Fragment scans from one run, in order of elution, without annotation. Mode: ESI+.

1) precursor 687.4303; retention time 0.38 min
[133.0871] 6
[373.1500] 8
[396.9942] 8
[421.1671] 6
[463.0670] 9
[605.2785] 37
[627.1270] 13
[627.2842] 8
[627.2947] 13
[629.3084] 10
[655.2416] 8
[669.2682] 8
[669.2939] 8
[678.9204] 13
[685.1334] 21
[687.4305] 100

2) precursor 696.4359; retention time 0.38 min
[89.0620] 4
[133.0863] 7
[177.1165] 2
[292.0105] 2
[412.0173] 3
[532.0883] 3
[554.1485] 2
[591.3536] 3
[614.3406] 3
[617.3835] 2
[635.3759] 1
[636.2509] 3
[678.3031] 5
[679.2255] 11
[679.3951] 13
[679.4197] 12
[694.1016] 4
[696.4347] 100

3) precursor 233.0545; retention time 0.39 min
[115.0548] 4
[117.0570] 2
[150.9769] 39
[172.9692] 5
[173.1056] 2
[173.1214] 5
[191.0437] 2
[233.0578] 100

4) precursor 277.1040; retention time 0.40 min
[93.0692] 1
[94.9361] 1
[112.8967] 18
[136.9410] 2
[165.0887] 2
[174.1065] 1
[178.9831] 2
[194.9837] 3
[195.0399] 1
[215.1020] 2
[215.1141] 1
[216.1138] 1
[217.1278] 2
[231.1348] 2
[241.1243] 3
[249.1076] 2
[259.1326] 7
[277.1039] 100

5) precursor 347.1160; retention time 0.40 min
[94.9303] 5
[136.9431] 8
[138.9775] 7
[166.9512] 34
[207.0207] 9
[215.0314] 5
[248.9505] 4
[249.0284] 60
[249.0504] 9
[255.1213] 5
[264.9802] 5
[265.0229] 15
[265.0604] 9
[287.0229] 6
[302.9733] 4
[319.1306] 6
[329.1693] 5
[347.1179] 100

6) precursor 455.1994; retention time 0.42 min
[136.9398] 13
[176.8750] 8
[193.0054] 4
[218.9442] 5
[258.9864] 5
[259.0091] 6
[275.0057] 15
[291.0338] 7
[355.0704] 12
[357.0096] 11
[357.0874] 7
[357.1796] 4
[372.9488] 5
[372.9814] 5
[373.0039] 4
[373.1039] 5
[373.1420] 6
[455.1992] 100

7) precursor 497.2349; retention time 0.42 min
[136.9404] 24
[218.9418] 14
[234.9167] 9
[235.0130] 2
[235.0366] 1
[300.9467] 5
[316.9203] 19
[317.0557] 1
[332.8943] 4
[333.0726] 1
[398.9237] 9
[399.0104] 1
[399.0655] 1
[399.1106] 1
[414.9002] 2
[415.0393] 1
[415.1672] 2
[497.2346] 100

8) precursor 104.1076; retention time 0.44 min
[56.0571] 1
[58.0688] 19
[58.0786] 8
[59.0774] 4
[60.0843] 32
[104.1082] 100

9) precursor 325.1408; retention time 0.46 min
[120.0497] 2
[121.0998] 2
[135.0881] 2
[147.0473] 2
[160.9043] 2
[169.0669] 2
[178.1266] 2
[179.1145] 2
[201.0428] 2
[240.1210] 2
[247.1667] 2
[247.1761] 4
[265.1299] 7
[265.1542] 9
[283.1432] 6
[289.1893] 3
[307.1617] 7
[325.1419] 100

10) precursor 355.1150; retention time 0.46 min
[94.9300] 25
[131.0882] 20
[135.0455] 10
[136.9430] 15
[163.0755] 17
[231.0249] 13
[252.1134] 14
[257.1208] 31
[272.9419] 58
[278.1594] 29
[294.9333] 22
[294.9977] 52
[295.1079] 7
[295.2036] 37
[319.1697] 16
[319.2214] 16
[337.1670] 100
[338.1409] 48

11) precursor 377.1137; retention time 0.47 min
[136.9410] 58
[138.9402] 19
[141.0900] 19
[162.0616] 49
[165.1415] 52
[175.1070] 21
[180.9689] 38
[183.1472] 47
[197.0841] 34
[256.9647] 100
[259.0739] 19
[271.1033] 20
[278.9528] 27
[294.9262] 79
[317.1140] 22
[317.1568] 22
[359.1352] 23
[359.1787] 61

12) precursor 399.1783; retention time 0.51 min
[135.0524] 2
[147.0424] 2
[195.0322] 3
[205.1375] 5
[205.1686] 1
[227.1431] 1
[239.1114] 3
[279.1269] 3
[311.0923] 3
[338.9693] 2
[339.1140] 4
[339.1498] 3
[339.1655] 2
[339.1898] 3
[364.2146] 3
[381.1546] 3
[381.2602] 3
[399.1768] 100

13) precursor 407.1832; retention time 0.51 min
[167.0549] 2
[180.1417] 2
[191.0648] 6
[195.0382] 9
[196.0347] 4
[213.1532] 3
[213.1701] 6
[247.0748] 6
[303.1573] 2
[312.1148] 3
[329.1191] 12
[347.1178] 10
[347.2021] 2
[347.2101] 5
[366.1724] 10
[389.2191] 2
[390.3192] 2
[407.1859] 100

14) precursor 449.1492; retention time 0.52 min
[163.0130] 3
[195.0327] 4
[195.1485] 5
[255.1707] 3
[260.9883] 3
[337.0237] 43
[393.0850] 100
[413.2222] 3
[449.1509] 44

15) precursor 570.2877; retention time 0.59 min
[116.9687] 13
[134.9791] 3
[195.0364] 100
[570.2886] 68

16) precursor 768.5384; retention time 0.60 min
[376.2604] 100
[393.2868] 66
[751.5107] 13
[768.5374] 20

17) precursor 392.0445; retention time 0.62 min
[125.0777] 6
[126.0768] 6
[277.1661] 2
[351.1767] 8
[376.2591] 100

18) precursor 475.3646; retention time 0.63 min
[59.0626] 3
[100.1127] 10
[116.9667] 3
[195.0381] 5
[217.0178] 3
[221.2001] 2
[281.1656] 6
[292.2033] 3
[315.1627] 4
[376.2605] 74
[414.9518] 2
[415.2068] 11
[415.2416] 7
[415.2766] 2
[433.1832] 4
[457.3072] 2
[457.3358] 3
[475.3632] 100

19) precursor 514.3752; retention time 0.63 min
[100.1155] 8
[139.1227] 100
[209.0818] 2
[223.2198] 2
[320.2327] 13
[376.2586] 20
[426.2733] 6
[479.1145] 3
[479.2921] 7
[479.3338] 20
[496.3414] 10
[514.3682] 70

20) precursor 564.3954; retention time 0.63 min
[132.0710] 2
[184.0736] 3
[189.1390] 100
[233.1188] 3
[250.1795] 4
[278.1169] 2
[370.2591] 5
[376.2465] 3
[377.2568] 3
[404.2249] 5
[504.1183] 5
[564.3895] 6
[564.4002] 3

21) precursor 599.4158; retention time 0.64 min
[223.2165] 29
[224.1638] 100
[224.2200] 18
[311.1814] 3
[376.2528] 5
[427.0176] 3
[479.2348] 5
[558.1230] 2
[599.4163] 42

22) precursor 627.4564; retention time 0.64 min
[80.0532] 3
[190.1573] 6
[195.0343] 3
[208.1716] 4
[224.1702] 2
[234.1841] 18
[251.2102] 16
[252.1569] 5
[252.1962] 89
[252.2425] 5
[376.2570] 11
[376.2753] 8
[376.9801] 3
[433.2632] 8
[567.2311] 7
[567.2697] 8
[609.2634] 3
[627.4510] 100

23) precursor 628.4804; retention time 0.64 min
[234.1849] 3
[235.1912] 3
[235.2153] 3
[252.1945] 5
[253.1936] 7
[253.2266] 20
[423.0004] 4
[499.0298] 3
[555.0927] 24
[610.4411] 3
[611.1546] 100

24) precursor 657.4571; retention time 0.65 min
[122.0596] 3
[182.1177] 32
[195.0370] 3
[222.1599] 3
[281.1891] 6
[281.2207] 11
[282.2057] 100
[282.2521] 4
[376.2589] 10
[376.2793] 6
[398.2439] 11
[463.2661] 3
[537.1882] 4
[555.0972] 3
[597.2620] 3
[616.1802] 28
[640.2776] 28
[657.4554] 60

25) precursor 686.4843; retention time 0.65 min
[153.1387] 2
[251.2117] 100
[310.2261] 5
[310.2639] 4
[311.2326] 80
[398.2388] 3
[547.3185] 2
[668.3986] 5
[686.4815] 51

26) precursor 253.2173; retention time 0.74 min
[59.0649] 40
[88.9378] 3
[109.0780] 4
[114.9521] 4
[116.9687] 79
[134.9791] 6
[141.0667] 5
[151.1240] 8
[152.9884] 6
[165.1408] 10
[166.1467] 5
[193.1347] 7
[195.0358] 100
[205.1699] 3
[211.1336] 3
[211.1506] 6
[235.1650] 6
[235.2180] 42

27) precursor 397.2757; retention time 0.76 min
[149.0244] 18
[150.0220] 11
[212.1568] 11
[281.2522] 8
[292.1962] 13
[295.1623] 11
[302.1863] 16
[319.1938] 26
[337.1999] 41
[337.2383] 14
[355.2055] 7
[362.2293] 7
[376.2516] 14
[376.2675] 12
[379.2650] 10
[380.2394] 7
[380.2739] 12
[397.2716] 100

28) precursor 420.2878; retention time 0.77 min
[93.0714] 15
[135.1195] 27
[149.1316] 16
[191.1787] 28
[195.1222] 60
[236.1212] 20
[249.1722] 16
[256.0895] 16
[325.0443] 73
[360.1874] 37
[360.2212] 28
[360.2572] 100
[378.2657] 25
[402.1656] 26
[402.2618] 36
[402.2986] 26
[403.2640] 20
[403.3036] 20

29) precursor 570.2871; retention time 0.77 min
[116.9685] 13
[195.0358] 100
[376.1995] 2
[376.2787] 2
[553.1916] 2
[553.3475] 2
[570.2888] 90

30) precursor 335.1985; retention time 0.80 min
[91.0586] 17
[147.0829] 14
[151.1280] 15
[161.1353] 21
[165.1378] 24
[175.1081] 14
[195.1050] 17
[203.0694] 23
[203.1529] 32
[219.1505] 15
[232.1645] 16
[247.1299] 100
[256.9659] 33
[275.1697] 45
[317.1137] 16
[317.1800] 73
[317.2141] 95
[317.2601] 58

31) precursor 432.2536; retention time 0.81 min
[98.9837] 5
[116.9691] 6
[119.0858] 7
[135.0796] 8
[175.0181] 11
[195.0363] 24
[196.0401] 12
[237.0867] 13
[238.0892] 34
[275.0703] 6
[278.1049] 11
[331.1344] 35
[372.2509] 4
[387.1954] 62
[391.1637] 46
[415.2152] 13
[415.2609] 7
[432.2516] 100

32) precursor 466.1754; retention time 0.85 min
[337.0241] 41
[393.0869] 100
[449.1498] 78
[466.1757] 19

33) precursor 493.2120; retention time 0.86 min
[147.0190] 3
[165.0290] 4
[175.0168] 6
[195.0361] 3
[275.0656] 6
[321.0273] 3
[331.1311] 30
[337.0238] 4
[339.0407] 6
[377.0911] 8
[387.1956] 18
[393.0835] 3
[395.1031] 28
[432.8881] 8
[433.1584] 21
[449.7479] 4
[451.1650] 100
[493.2125] 65

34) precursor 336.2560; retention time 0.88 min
[95.0907] 41
[110.0824] 22
[122.0562] 15
[137.0543] 33
[148.0768] 26
[151.0981] 26
[176.1431] 19
[204.1377] 20
[256.9701] 22
[259.1602] 34
[274.2374] 23
[276.1671] 76
[301.2144] 61
[318.2142] 25
[318.2369] 25
[318.2520] 25
[319.2256] 75
[319.2430] 100

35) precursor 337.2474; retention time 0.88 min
[83.0522] 29
[98.9889] 13
[151.0183] 20
[152.1285] 13
[163.0179] 20
[167.1126] 17
[175.0119] 21
[181.1350] 53
[211.1461] 16
[221.1163] 16
[231.1471] 20
[235.1349] 33
[249.1586] 69
[277.1910] 22
[277.2233] 68
[319.1837] 14
[319.1987] 19
[319.2358] 100

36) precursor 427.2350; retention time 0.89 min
[59.0644] 16
[59.0711] 17
[116.9676] 4
[190.1600] 39
[217.0127] 3
[232.9811] 8
[232.9973] 6
[305.1750] 6
[326.2155] 13
[427.2317] 100

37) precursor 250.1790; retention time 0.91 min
[67.0569] 7
[69.0712] 5
[69.0827] 8
[70.0333] 18
[82.0715] 5
[91.0560] 5
[106.0666] 25
[120.0878] 11
[122.0595] 15
[134.0625] 33
[148.0769] 7
[162.1252] 16
[190.1226] 100
[190.1381] 16
[190.1632] 11
[208.1370] 21
[214.1267] 5
[233.1545] 6

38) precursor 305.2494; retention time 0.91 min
[81.0701] 4
[91.0572] 6
[119.0853] 3
[121.1044] 12
[133.0986] 3
[143.0813] 5
[145.0645] 4
[151.1221] 30
[152.1356] 5
[177.1609] 4
[189.1332] 6
[203.1542] 4
[221.1982] 6
[229.1761] 3
[286.3393] 8
[287.2047] 5
[287.2484] 100
[305.2515] 48

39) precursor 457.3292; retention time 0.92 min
[116.9746] 6
[195.0354] 19
[215.0793] 11
[263.0811] 13
[263.1781] 13
[263.2094] 42
[263.2250] 10
[267.1727] 13
[337.1980] 7
[351.2343] 11
[355.1857] 7
[397.1250] 50
[397.2211] 18
[415.2579] 20
[421.3236] 4
[439.1222] 8
[439.2419] 12
[457.3273] 100

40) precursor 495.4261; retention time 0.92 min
[59.0632] 15
[156.1417] 2
[189.1669] 6
[195.0301] 6
[195.0386] 12
[224.1620] 8
[301.2130] 17
[390.2399] 8
[397.1068] 11
[417.1875] 9
[421.1673] 9
[435.2246] 3
[437.3834] 21
[453.1628] 3
[454.1257] 6
[477.2637] 9
[477.2744] 46
[495.4239] 100

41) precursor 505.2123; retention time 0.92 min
[83.0514] 4
[116.9708] 6
[195.0355] 18
[251.2127] 6
[337.0251] 49
[392.0435] 18
[393.0861] 100
[432.2691] 2
[449.1505] 92
[464.1971] 5
[487.0966] 10

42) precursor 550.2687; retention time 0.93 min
[102.0927] 1
[163.0134] 1
[195.0370] 2
[260.9955] 3
[337.0281] 2
[337.0439] 1
[393.0871] 19
[449.1471] 42
[494.2056] 24
[548.5169] 2
[550.2686] 100

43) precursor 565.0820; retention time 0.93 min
[116.9677] 4
[195.0349] 27
[252.9570] 3
[268.9527] 6
[311.0012] 5
[329.0080] 13
[353.0443] 2
[371.0521] 100
[565.0812] 14

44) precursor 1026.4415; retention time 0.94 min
[393.0873] 11
[447.7345] 2
[449.1487] 100
[466.1783] 4
[505.2088] 14
[522.2383] 32
[897.2910] 39
[953.3495] 5
[953.3849] 3
[1009.4115] 8
[1026.4429] 64

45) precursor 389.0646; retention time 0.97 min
[116.9686] 32
[134.9793] 4
[152.9892] 2
[195.0361] 100
[371.0554] 16
[389.0642] 5

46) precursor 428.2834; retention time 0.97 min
[56.0528] 2
[59.0652] 2
[59.0744] 5
[116.9668] 8
[149.0630] 3
[166.0511] 8
[184.0717] 4
[195.0388] 11
[207.0332] 1
[227.1414] 4
[299.2042] 5
[303.2352] 1
[314.2084] 2
[318.2785] 7
[364.2794] 14
[364.2965] 15
[393.1913] 4
[428.2871] 100

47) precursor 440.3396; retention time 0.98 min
[85.0304] 3
[180.9791] 9
[195.0352] 7
[198.9903] 7
[207.1416] 2
[246.1947] 5
[311.1109] 5
[321.2115] 6
[336.2018] 3
[339.2184] 13
[355.1081] 7
[355.1260] 3
[399.1200] 7
[405.3066] 7
[422.3253] 5
[423.2321] 9
[423.3199] 3
[440.3348] 100

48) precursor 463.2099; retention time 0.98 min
[59.0640] 41
[176.0918] 1
[195.0364] 26
[207.0322] 6
[223.1443] 2
[269.2388] 7
[327.2611] 8
[384.9526] 2
[403.2517] 7
[403.2993] 4
[445.0516] 5
[446.1227] 9
[463.2093] 100

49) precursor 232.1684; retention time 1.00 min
[70.0317] 15
[120.0473] 5
[124.0784] 17
[130.0630] 8
[131.0801] 11
[131.0906] 5
[134.0653] 7
[146.0591] 3
[160.0757] 5
[164.1246] 7
[166.1267] 6
[173.0910] 17
[197.1510] 6
[215.1387] 26
[232.1699] 100

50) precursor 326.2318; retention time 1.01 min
[55.0236] 13
[58.0671] 18
[59.0635] 9
[96.0484] 11
[98.9764] 23
[115.1017] 12
[126.0374] 13
[127.0855] 20
[130.1265] 20
[164.0343] 30
[181.0681] 23
[208.1539] 100
[222.1853] 26
[225.0393] 17
[225.1578] 35
[308.2729] 20
[309.1676] 20
[309.2520] 41

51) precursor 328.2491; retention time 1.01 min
[110.0677] 3
[135.0798] 5
[138.0533] 15
[173.1307] 10
[180.1411] 4
[182.1183] 6
[186.0763] 6
[192.1401] 3
[193.1209] 3
[208.1372] 13
[212.1630] 12
[226.1474] 27
[240.1767] 6
[268.1940] 12
[293.2075] 4
[293.2304] 14
[310.2362] 5
[328.2467] 100

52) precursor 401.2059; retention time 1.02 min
[58.8891] 11
[59.0643] 100
[59.0716] 27
[141.0489] 8
[162.0754] 9
[165.0838] 18
[279.1436] 23
[289.0712] 70
[301.1445] 48
[323.1880] 50
[341.1004] 51
[341.1455] 38
[383.2286] 54
[383.2493] 14

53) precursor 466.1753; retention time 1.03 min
[272.2589] 9
[337.0236] 36
[393.0858] 100
[449.1472] 79
[466.1744] 18

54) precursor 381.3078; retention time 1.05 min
[158.1173] 7
[192.1400] 5
[195.0369] 15
[224.2003] 15
[239.1283] 25
[239.1549] 6
[240.1942] 5
[257.1442] 7
[280.1580] 5
[321.2043] 9
[321.2522] 42
[321.2813] 9
[322.2207] 19
[340.2260] 14
[345.2575] 18
[363.2497] 10
[363.2959] 13
[381.3093] 100

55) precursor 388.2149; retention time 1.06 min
[116.9685] 14
[129.0592] 12
[175.0162] 19
[194.0568] 12
[195.0382] 17
[231.0793] 7
[259.0678] 13
[315.1349] 89
[335.3005] 22
[347.1427] 10
[347.1615] 8
[353.2971] 20
[370.2314] 7
[371.0854] 10
[371.1951] 100
[371.2249] 19
[371.2507] 7
[371.3161] 18

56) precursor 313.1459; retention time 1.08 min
[91.0561] 82
[149.0243] 100
[205.0869] 31
[239.0684] 6
[281.2089] 3
[313.1414] 21

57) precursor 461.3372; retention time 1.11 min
[116.9683] 16
[116.9787] 3
[134.9783] 3
[139.0752] 5
[165.0937] 3
[177.0872] 7
[195.0368] 100
[195.1037] 5
[205.1238] 3
[235.1342] 5
[237.1110] 3
[267.2398] 3
[303.1751] 6
[397.3558] 4
[425.3429] 5
[426.2738] 3
[443.3542] 19
[444.2841] 4

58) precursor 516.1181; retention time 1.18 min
[135.0622] 32
[197.0776] 10
[326.9647] 32
[329.0139] 7
[342.9935] 10
[344.9665] 2
[361.0100] 2
[387.0020] 17
[388.9796] 21
[403.0327] 100
[405.0151] 4
[407.0060] 2
[407.0626] 4
[421.0424] 16
[457.2368] 4
[465.0473] 58
[481.0805] 59
[516.1138] 29

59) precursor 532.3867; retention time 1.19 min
[89.0614] 3
[121.0646] 2
[133.0864] 5
[147.0780] 2
[165.0908] 2
[177.1098] 3
[209.1158] 2
[233.1893] 5
[267.9968] 4
[277.2165] 4
[321.2388] 3
[338.1802] 2
[403.2314] 12
[497.1615] 4
[502.3081] 2
[514.2769] 2
[515.3555] 40
[532.3813] 100

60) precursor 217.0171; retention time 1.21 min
[54.9992] 2
[158.0080] 18
[217.0175] 100

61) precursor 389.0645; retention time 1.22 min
[116.9688] 32
[134.9789] 6
[152.9886] 2
[195.0361] 100
[371.0536] 19
[389.0648] 4

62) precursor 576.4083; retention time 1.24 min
[133.0890] 7
[184.0728] 40
[195.0362] 9
[277.2141] 9
[384.9514] 7
[386.9273] 10
[387.2843] 7
[402.9730] 7
[446.9686] 10
[463.0016] 13
[464.9783] 15
[479.1950] 28
[512.3793] 8
[524.9966] 8
[525.0172] 20
[540.2332] 7
[559.3826] 36
[576.4138] 100

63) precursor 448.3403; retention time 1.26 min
[60.0845] 2
[81.0771] 2
[85.0301] 4
[95.0896] 2
[121.1034] 1
[144.1079] 3
[195.0381] 1
[250.9668] 2
[267.0000] 13
[268.9752] 3
[285.0074] 2
[307.0323] 1
[325.0393] 7
[335.0543] 2
[353.0773] 10
[390.0653] 2
[413.1084] 16
[448.3402] 100

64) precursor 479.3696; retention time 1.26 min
[95.0873] 2
[116.9697] 3
[139.0762] 2
[177.0880] 3
[177.0995] 4
[193.0907] 2
[195.0350] 16
[195.0513] 3
[337.2764] 15
[338.2789] 100
[401.3475] 3
[443.3523] 9
[461.3639] 16
[479.3725] 24

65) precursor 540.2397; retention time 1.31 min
[136.9317] 2
[192.9560] 2
[343.1918] 12
[479.1865] 100
[497.1985] 3
[540.2410] 28

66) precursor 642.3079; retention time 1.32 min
[104.1062] 3
[135.0798] 2
[184.0724] 2
[191.1030] 1
[296.0633] 2
[343.1942] 10
[390.0686] 1
[448.3515] 2
[463.1971] 1
[475.2413] 4
[475.2827] 1
[479.1891] 8
[523.2045] 1
[526.2614] 10
[582.1877] 3
[582.2841] 16
[640.2711] 2
[642.3090] 100

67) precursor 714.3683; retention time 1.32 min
[184.0731] 18
[502.3234] 3
[520.3404] 100
[714.3702] 21

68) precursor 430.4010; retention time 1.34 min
[59.0676] 52
[100.1152] 3
[196.0372] 7
[266.9941] 2
[412.2824] 19
[413.2697] 3
[430.4021] 100

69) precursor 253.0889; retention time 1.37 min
[59.0642] 41
[88.9392] 2
[114.9511] 3
[116.9687] 73
[134.9787] 7
[152.9888] 2
[195.0364] 100
[253.0893] 6

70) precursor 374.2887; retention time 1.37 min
[67.0580] 5
[83.0893] 6
[93.0768] 6
[97.1063] 11
[107.0881] 9
[125.0922] 12
[153.0906] 5
[163.1089] 6
[199.1327] 9
[199.1532] 9
[239.2616] 7
[277.2156] 11
[290.0927] 7
[292.1674] 7
[305.2477] 11
[323.2616] 55
[358.0696] 46
[374.2918] 100

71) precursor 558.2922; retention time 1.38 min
[67.0658] 1
[104.1102] 3
[125.0039] 1
[162.9560] 2
[184.0747] 4
[195.0321] 1
[319.1950] 4
[364.2781] 8
[389.3056] 1
[443.1813] 2
[499.2269] 13
[502.2530] 5
[540.2593] 4
[558.2920] 100

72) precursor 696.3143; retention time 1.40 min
[116.9725] 13
[184.0725] 11
[195.0366] 84
[277.2239] 3
[361.2812] 37
[412.0905] 4
[416.1726] 4
[484.2786] 18
[502.2934] 100
[590.0134] 3
[592.4246] 3
[617.9938] 5
[635.1664] 8
[636.2725] 8
[636.3135] 10
[659.3448] 11
[660.4265] 9
[678.3963] 11

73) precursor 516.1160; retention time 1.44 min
[135.0623] 36
[197.0798] 28
[326.9661] 40
[342.9962] 13
[360.9996] 3
[387.0027] 34
[388.9812] 34
[403.0360] 56
[405.0116] 5
[421.0410] 4
[421.0582] 6
[455.1876] 25
[465.0471] 100
[475.1646] 3
[481.0818] 87
[481.1200] 11
[516.1190] 41

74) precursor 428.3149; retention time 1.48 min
[120.0814] 32
[166.0853] 36
[266.3249] 2
[267.1631] 100
[285.1733] 15
[308.1879] 9
[327.1858] 18
[327.2210] 6
[345.1982] 3
[368.2454] 8
[382.3040] 3
[428.3154] 51

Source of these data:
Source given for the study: Homo sapiens/Rattus norvegicus
Method: QTOF positive mode
Dataset: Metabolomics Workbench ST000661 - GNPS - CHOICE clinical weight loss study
